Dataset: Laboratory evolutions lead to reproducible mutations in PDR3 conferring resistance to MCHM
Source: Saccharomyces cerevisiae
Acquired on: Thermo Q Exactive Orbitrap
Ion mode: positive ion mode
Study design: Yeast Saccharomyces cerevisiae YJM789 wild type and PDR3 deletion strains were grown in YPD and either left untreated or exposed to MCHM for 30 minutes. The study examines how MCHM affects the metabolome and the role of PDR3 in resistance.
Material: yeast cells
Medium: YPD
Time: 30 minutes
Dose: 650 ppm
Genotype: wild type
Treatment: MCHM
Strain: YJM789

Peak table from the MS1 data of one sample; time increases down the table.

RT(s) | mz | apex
20 | 523.325 | 3.8e5
20 | 189.988 | 3.2e5
20 | 397.184 | 2.1e5
20 | 403.195 | 2.1e5
20 | 443.226 | 2.0e5
20 | 328.321 | 2.0e5
20 | 397.220 | 1.7e5
20 | 581.257 | 1.7e5
20 | 455.226 | 1.7e5
20 | 341.158 | 1.7e5
20 | 413.178 | 1.6e5
20 | 399.200 | 1.6e5
20 | 459.221 | 1.5e5
20 | 411.200 | 1.5e5
20 | 258.078 | 1.5e5
20 | 131.047 | 1.5e5
20 | 369.225 | 1.4e5
20 | 215.041 | 1.4e5
20 | 395.168 | 1.3e5
20 | 439.231 | 1.3e5
20 | 517.262 | 1.2e5
20 | 383.168 | 1.2e5
20 | 353.157 | 1.2e5
20 | 288.254 | 1.1e5
20 | 275.278 | 1.1e5
20 | 657.309 | 1.1e5
20 | 367.210 | 1.1e5
20 | 336.153 | 1.1e5
20 | 245.059 | 1.0e5
20 | 395.204 | 1.0e5
20 | 334.338 | 9.6e4
20 | 497.272 | 9.4e4
20 | 409.220 | 9.3e4
20 | 126.067 | 9.2e4
20 | 427.195 | 8.8e4
20 | 511.252 | 8.3e4
20 | 247.129 | 7.4e4
21 | 280.137 | 1.0e6
21 | 170.093 | 5.0e5
21 | 372.348 | 3.3e5
